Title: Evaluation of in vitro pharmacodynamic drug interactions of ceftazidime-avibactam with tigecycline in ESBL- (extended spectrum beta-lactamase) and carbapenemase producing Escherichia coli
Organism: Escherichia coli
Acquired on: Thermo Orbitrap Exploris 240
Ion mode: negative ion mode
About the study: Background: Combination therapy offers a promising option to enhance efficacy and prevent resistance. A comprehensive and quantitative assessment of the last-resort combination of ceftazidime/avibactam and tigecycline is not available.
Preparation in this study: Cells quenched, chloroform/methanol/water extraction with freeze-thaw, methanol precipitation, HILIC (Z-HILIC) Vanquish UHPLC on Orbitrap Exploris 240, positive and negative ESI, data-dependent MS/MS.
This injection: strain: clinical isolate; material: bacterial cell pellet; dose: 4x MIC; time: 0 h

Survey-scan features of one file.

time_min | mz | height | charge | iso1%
8.93 | 550.856 | 2.0e5 | - | -
8.94 | 387.128 | 4.3e5 | - | -
8.94 | 158.939 | 3.0e5 | - | -
8.94 | 137.759 | 2.0e5 | - | -
8.94 | 155.033 | 2.0e5 | - | -
8.95 | 387.013 | 1.1e6 | - | -
8.95 | 305.096 | 5.2e5 | - | -
8.95 | 141.008 | 3.9e5 | - | -
8.95 | 469.170 | 3.1e5 | - | -
8.96 | 305.032 | 9.1e5 | - | -
8.96 | 142.023 | 3.3e5 | - | -
8.96 | 375.016 | 2.4e5 | - | -
8.96 | 82.003 | 2.0e5 | - | -
8.96 | 503.066 | 1.9e5 | - | -
8.97 | 140.994 | 1.5e6 | - | -
8.97 | 666.068 | 5.6e5 | - | -
8.97 | 580.059 | 4.0e5 | - | -
8.97 | 304.952 | 4.0e5 | - | -
8.97 | 386.925 | 3.8e5 | - | -
8.97 | 748.072 | 3.7e5 | - | -
8.97 | 308.031 | 2.8e5 | - | -
8.98 | 141.040 | 1.2e6 | - | -
8.98 | 338.057 | 1.0e6 | - | -
8.98 | 172.958 | 2.5e5 | - | -
8.98 | 137.105 | 2.5e5 | - | -
8.99 | 420.060 | 1.2e6 | - | -
8.99 | 584.066 | 7.6e5 | - | -
8.99 | 416.053 | 5.9e5 | - | -
8.99 | 334.050 | 5.4e5 | - | -
8.99 | 256.054 | 4.5e5 | - | -
8.99 | 498.056 | 4.5e5 | - | -
8.99 | 738.999 | 1.8e5 | - | -
9.00 | 502.063 | 1.2e6 | - | -
9.00 | 170.044 | 1.1e6 | - | -
9.00 | 768.020 | 2.4e5 | - | -
9.00 | 252.047 | 2.0e5 | - | -
9.02 | 92.048 | 1.4e6 | - | -
9.02 | 141.024 | 3.9e5 | - | -
9.02 | 472.004 | 2.2e5 | - | -
9.02 | 574.993 | 2.1e5 | - | -
9.02 | 554.007 | 1.6e5 | - | -
9.02 | 171.028 | 1.3e5 | - | -
9.03 | 88.040 | 7.9e5 | - | -
9.03 | 345.016 | 2.6e5 | - | -
9.03 | 141.007 | 1.9e5 | - | -
9.03 | 276.992 | 1.3e5 | - | -
9.04 | 196.994 | 3.9e5 | - | -
9.04 | 410.988 | 1.9e5 | - | -
9.04 | 155.033 | 1.7e5 | - | -
9.04 | 611.041 | 1.2e5 | - | -
9.05 | 375.179 | 1.3e5 | - | -
9.05 | 404.998 | 1.0e5 | - | -
9.06 | 390.001 | 2.9e5 | - | -
9.06 | 509.022 | 2.2e5 | - | -
9.06 | 405.087 | 1.8e5 | - | -
9.07 | 320.997 | 5.6e5 | - | -
9.07 | 323.084 | 2.4e5 | - | -
9.07 | 487.090 | 2.1e5 | - | -
9.07 | 381.010 | 1.9e5 | - | -
9.07 | 821.002 | 1.4e5 | - | -
9.07 | 99.006 | 1.2e5 | - | -
9.07 | 130.087 | 9.0e4 | - | -
9.08 | 241.081 | 7.5e5 | 1 | 13
9.08 | 159.078 | 6.7e5 | - | -
9.08 | 179.038 | 4.7e5 | - | -
9.08 | 552.991 | 1.3e5 | - | -
9.08 | 569.093 | 1.1e5 | - | -
9.09 | 61.988 | 1.5e6 | - | -
9.09 | 143.992 | 9.3e5 | - | -
9.09 | 463.013 | 2.0e5 | - | -
9.10 | 244.055 | 1.4e5 | - | -
9.10 | 304.131 | 1.0e5 | - | -
9.10 | 470.988 | 9.7e4 | - | -
9.11 | 404.004 | 1.2e5 | - | -
9.11 | 114.056 | 9.6e4 | - | -
9.12 | 518.064 | 9.2e4 | - | -
9.14 | 532.080 | 8.4e5 | 1 | 15
9.14 | 696.086 | 3.0e5 | - | -
9.14 | 206.039 | 1.2e5 | - | -
9.15 | 207.042 | 1.8e6 | - | -
9.15 | 267.118 | 1.5e6 | - | -
9.15 | 368.074 | 1.4e6 | 1 | 10
9.15 | 450.077 | 1.2e6 | 1 | 11
9.15 | 286.071 | 1.1e6 | 1 | 5
9.15 | 614.083 | 4.7e5 | 1 | 16
9.15 | 203.064 | 3.4e5 | - | -
9.15 | 513.127 | 9.7e4 | - | -
9.16 | 76.032 | 3.4e5 | - | -
9.16 | 200.054 | 2.1e5 | - | -
9.16 | 299.006 | 2.1e5 | - | -
9.16 | 266.115 | 1.9e5 | - | -
9.16 | 778.088 | 1.9e5 | 1 | 26
9.16 | 354.059 | 1.5e5 | - | -
9.16 | 263.105 | 1.2e5 | - | -
9.16 | 349.121 | 1.1e5 | - | -
9.16 | 119.073 | 1.0e5 | - | -
9.16 | 263.013 | 9.7e4 | - | -
9.17 | 190.052 | 3.0e5 | - | -
9.17 | 436.062 | 1.7e5 | - | -
9.17 | 388.985 | 1.0e5 | - | -
